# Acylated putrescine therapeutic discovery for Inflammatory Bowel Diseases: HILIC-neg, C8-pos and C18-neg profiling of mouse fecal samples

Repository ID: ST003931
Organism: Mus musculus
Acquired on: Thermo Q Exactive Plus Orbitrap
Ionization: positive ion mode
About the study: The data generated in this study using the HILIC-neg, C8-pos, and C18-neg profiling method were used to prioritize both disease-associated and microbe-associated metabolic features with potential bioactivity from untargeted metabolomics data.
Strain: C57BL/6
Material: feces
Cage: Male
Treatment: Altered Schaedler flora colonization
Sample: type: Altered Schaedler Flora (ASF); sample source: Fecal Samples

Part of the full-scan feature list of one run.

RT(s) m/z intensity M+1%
638 841.609 6.6e5 -
638 776.581 2.5e5 35
639 836.654 6.1e5 54
639 617.583 5.4e5 41
639 842.612 4.0e5 -
639 775.578 3.8e5 -
639 831.663 2.7e5 61
639 595.601 4.0e5 48
640 666.581 3.1e5 50
640 917.767 2.6e5 62
641 678.675 1.1e6 53
641 727.621 2.5e5 47
641 895.735 5.5e5 53
641 890.779 5.1e5 62
641 700.657 4.1e5 49
643 971.747 5.4e5 33
643 992.725 2.6e5 -
643 986.708 5.1e5 -
644 970.743 9.1e5 -
644 551.424 4.6e5 -
644 987.712 2.7e5 34
644 912.764 7.0e5 60
644 816.740 6.0e5 52
644 917.720 3.9e5 71
645 639.628 1.1e6 50
645 621.617 4.3e5 49
645 656.655 3.1e5 44
645 670.670 2.9e5 51
646 826.670 7.3e5 60
646 833.583 4.4e5 68
647 643.599 2.7e5 47
650 665.643 1.0e6 48
650 682.670 6.2e5 53
650 696.686 4.1e5 51
650 647.632 2.8e5 57
650 715.599 2.6e5 48
651 730.649 2.8e5 52
652 689.637 3.3e5 37
652 728.688 3.2e5 51
652 771.604 2.4e5 -
653 631.599 4.4e5 46
653 706.706 3.5e5 45
653 609.617 3.1e5 42
653 888.764 3.0e5 56
653 640.602 2.7e5 46
653 893.719 2.6e5 64
653 766.649 2.5e5 64
653 645.557 2.3e5 46
654 691.659 3.3e5 47
654 708.685 3.3e5 48
654 583.542 2.5e5 42
654 713.641 8.6e5 50
657 657.615 2.5e5 49
658 740.675 6.3e5 50
658 745.630 3.7e5 49
658 773.619 1.0e6 55
658 768.664 1.0e6 59
658 367.335 5.2e5 31
658 627.510 4.3e5 44
658 789.592 2.9e5 58
658 772.611 2.7e5 -
659 914.779 2.6e5 79
659 919.734 2.3e5 59
659 708.721 2.5e5 46
660 721.624 8.5e5 54
660 730.681 2.4e5 62
660 962.777 2.4e5 77
660 836.653 1.4e6 54
660 857.582 3.3e5 58
660 853.680 4.7e5 -
660 854.679 4.5e5 56
661 840.601 3.8e5 -
661 828.676 1.1e6 22
662 897.692 9.7e5 60
662 623.633 2.9e5 -
663 645.615 2.9e5 43
664 842.721 2.7e5 53
665 882.732 5.5e5 58
665 754.691 2.5e5 49
666 887.687 5.4e5 65
667 667.659 8.0e5 48
667 689.641 1.3e6 47
667 409.382 5.4e5 34
667 707.652 3.4e5 -
667 797.663 3.2e5 51
668 711.604 7.8e5 59
668 684.686 2.5e5 45
668 792.707 3.5e5 -
668 649.648 3.1e5 -
670 873.693 6.7e5 61
670 906.258 9.9e5 88
670 868.737 8.8e5 57
670 693.674 4.9e5 52
670 710.701 3.5e5 52
670 715.656 1.1e6 50
670 724.717 2.6e5 49
672 282.203 2.3e5 -
672 818.722 8.8e5 53
672 823.678 7.7e5 49
672 361.326 6.1e5 -
672 306.276 5.9e5 -
674 629.526 3.7e5 51
674 741.672 3.2e5 -
674 659.630 2.4e5 -
674 369.351 5.0e5 32
675 915.682 1.3e6 65
675 330.336 5.2e5 -
675 822.711 4.2e5 65
675 637.648 2.5e5 42
676 768.706 1.3e6 51
676 773.662 5.7e5 57
676 827.666 2.6e5 61
677 856.737 2.6e5 -
678 865.667 2.7e5 58
678 858.753 3.6e5 52
681 794.722 1.2e6 56
681 799.677 7.7e5 58
681 711.604 9.0e5 54
682 720.664 2.8e5 53
682 606.617 2.8e5 34
683 884.768 1.4e6 66
683 891.682 1.1e6 71
683 409.382 7.1e5 32
683 713.618 3.4e5 -
683 873.762 6.0e5 21
684 780.664 4.9e5 60
684 782.722 8.4e5 -
684 787.577 2.8e5 55
685 783.725 4.4e5 -
685 787.677 3.4e5 57
685 834.753 4.8e5 62
685 841.666 3.1e5 57
686 920.768 2.8e5 63
687 858.753 5.4e5 59
687 784.730 4.1e5 58
687 695.689 3.3e5 -
688 879.743 2.8e5 -
688 938.793 3.0e5 72
688 230.247 2.4e5 -
691 860.769 1.1e6 59
692 664.602 5.8e5 46
692 369.351 2.7e5 -
692 867.683 7.3e5 50
692 696.664 5.2e5 49
692 884.770 4.6e5 54
692 669.557 3.4e5 53
693 889.725 2.3e5 68
693 317.324 2.8e5 -
694 817.668 3.0e5 71
694 810.753 8.4e5 56
694 834.754 6.6e5 53
694 834.825 2.9e5 63
696 329.004 3.1e5 -
696 855.745 2.3e5 42
697 895.741 3.8e5 -
697 397.382 2.5e5 42
697 863.690 8.0e5 63
697 887.680 3.4e5 -
698 856.716 2.8e5 53
698 885.671 1.4e6 69
698 842.701 1.2e6 59
698 894.734 5.0e5 -
698 722.680 2.8e5 52
698 431.351 2.7e5 -
698 847.656 1.2e6 64
698 825.674 8.6e5 66
698 713.619 7.5e5 52
698 846.649 2.6e5 -
699 980.277 8.8e5 94
699 695.572 5.2e5 51
699 679.621 4.7e5 -
699 381.351 3.8e5 34
699 690.617 9.5e5 54
699 683.573 4.7e5 42
699 836.769 1.1e6 50
699 704.633 6.1e5 57
700 316.320 1.2e6 -
700 802.763 9.6e5 58
700 922.784 4.3e5 72
700 843.679 2.4e5 66
700 860.769 7.6e5 59
700 785.737 5.3e5 63
700 244.263 2.4e5 -
702 678.617 8.9e5 -
703 383.367 2.4e5 35
704 815.708 3.7e5 52
704 634.649 5.8e5 50
704 575.502 2.5e5 -
706 682.648 2.8e5 50
706 891.740 2.8e5 -
706 929.755 2.8e5 72
707 924.800 6.7e5 65
708 680.633 8.4e5 54
708 687.547 2.9e5 45
708 961.931 2.9e5 -
709 289.292 7.1e5 -
709 862.856 4.2e5 60
709 836.769 6.4e5 68
711 718.649 2.7e5 54
712 699.595 3.8e5 -
712 228.933 2.7e5 -
713 845.699 8.6e5 59
713 551.503 4.2e5 -
713 227.183 3.3e5 -
713 713.563 2.3e5 60
713 397.383 5.7e5 32
713 710.680 3.6e5 -
713 675.607 3.3e5 50
714 863.788 4.9e5 -
714 804.780 3.7e5 59
714 787.753 3.0e5 -
715 921.729 1.3e6 58
716 720.664 7.4e5 56
716 296.920 2.7e5 -
717 304.284 4.5e5 -
718 853.795 9.5e5 -
718 866.807 4.7e5 22
719 701.562 2.8e5 60
719 871.714 9.5e5 62
720 931.772 9.6e5 58
720 830.795 3.3e5 57
720 647.574 3.0e5 51
720 873.719 2.3e5 30
723 838.785 9.0e5 61
723 843.740 3.2e5 52
724 897.730 1.1e6 60
726 668.634 1.3e6 50
726 673.589 1.1e6 47
726 713.618 2.7e5 -
727 662.681 4.0e5 48
727 769.726 3.4e5 27
728 734.680 6.9e5 53
728 768.723 6.5e5 -
728 1055.297 7.6e5 82
728 871.715 4.3e5 35
729 875.667 3.4e5 65
729 1054.296 6.0e5 -
729 870.712 6.0e5 -
730 715.578 7.2e5 53
730 761.574 2.5e5 64
730 687.604 1.2e6 50
730 916.832 1.2e6 59
730 923.745 6.1e5 63
730 912.686 2.8e5 -
731 665.623 2.3e5 -
731 385.383 2.9e5 31
732 661.589 3.1e5 47
732 244.190 8.7e5 -
733 866.816 4.5e5 66
733 832.811 3.2e5 64
733 815.783 2.7e5 63
733 873.730 2.7e5 59
734 890.816 3.6e5 65
734 713.619 6.5e5 54
735 933.787 9.5e5 71
737 383.366 1.3e6 29
738 852.695 2.6e5 -
738 831.721 1.1e6 63
738 884.774 1.1e6 37
738 853.702 9.4e5 59
738 431.351 6.0e5 29
739 892.831 4.2e5 64
739 847.728 3.5e5 66
739 899.745 3.0e5 60
739 842.773 4.7e5 56
741 769.740 3.4e5 -
742 747.758 2.6e5 59
742 717.593 3.8e5 52
743 710.680 9.1e5 47
743 679.638 3.9e5 50
743 399.399 4.8e5 -
743 703.626 4.4e5 19
744 684.665 2.3e5 52
744 675.604 1.0e6 54
744 670.649 7.0e5 50
744 925.761 2.3e5 57
744 909.787 1.4e6 60
744 918.847 2.9e5 62
747 423.398 1.4e6 33
747 722.680 3.4e5 60
748 727.635 5.0e5 55
749 936.806 3.3e5 -
750 930.848 8.5e5 -
750 689.620 2.6e5 -
751 931.851 5.4e5 -
751 935.803 5.1e5 -
751 783.755 2.9e5 55
752 690.711 2.3e5 53
752 860.842 2.8e5 -
753 843.815 2.6e5 -
754 880.832 7.7e5 58
755 885.787 4.0e5 71
757 956.862 2.4e5 -
757 677.620 2.4e5 50
759 920.858 5.0e5 74
759 925.813 2.5e5 83
760 911.803 2.5e5 70
761 906.847 4.1e5 -
761 370.387 4.7e5 -
761 907.851 2.8e5 -
764 703.635 6.6e5 56
764 698.680 4.4e5 -
768 932.863 3.5e5 -
768 927.828 2.9e5 73
768 922.872 4.5e5 72
771 397.382 2.4e5 31
774 257.266 4.9e5 -
775 408.308 7.3e5 -
775 724.696 2.6e5 -
776 718.742 2.8e5 50
781 744.758 5.2e5 53
782 381.297 2.5e5 -
782 409.382 2.4e5 40
795 915.791 1.0e6 69
795 924.851 3.5e5 71
802 993.874 4.5e5 76
802 988.919 6.7e5 80
804 417.368 5.1e5 -
804 746.773 3.5e5 -
806 306.276 6.5e5 21
806 326.931 3.6e5 -
806 412.862 3.3e5 -
806 332.948 2.9e5 -
806 366.029 2.4e5 -
806 252.045 2.5e5 -
806 288.921 9.8e5 -
806 280.188 2.7e5 -
806 361.326 7.1e5 -
807 298.041 5.0e5 -
807 264.960 2.8e5 -
807 480.850 2.4e5 -
808 772.789 5.6e5 55
810 296.219 1.2e6 -
810 350.892 7.4e5 -
810 278.245 4.1e5 -
810 376.297 2.5e5 -
810 442.921 2.4e5 -
812 246.943 5.9e5 -
812 220.934 8.1e5 -
812 990.935 7.3e5 74
812 409.382 3.5e5 -
813 327.008 2.8e5 -
813 315.336 2.7e5 -
813 258.206 8.0e5 -
813 995.891 4.7e5 79
816 912.852 6.1e5 68
816 917.807 4.4e5 -
817 918.811 2.8e5 -
818 238.067 4.8e5 -
818 418.879 4.6e5 -
821 243.214 8.7e5 -
822 344.875 3.4e5 -
823 294.919 3.1e5 -
823 258.943 2.4e5 -
832 222.994 4.7e5 -
849 409.382 3.2e5 -
850 979.902 2.6e5 -
851 978.899 3.6e5 -
858 1056.982 7.3e5 85
865 282.904 4.5e5 -
865 228.933 3.3e5 5
865 296.920 2.7e5 6
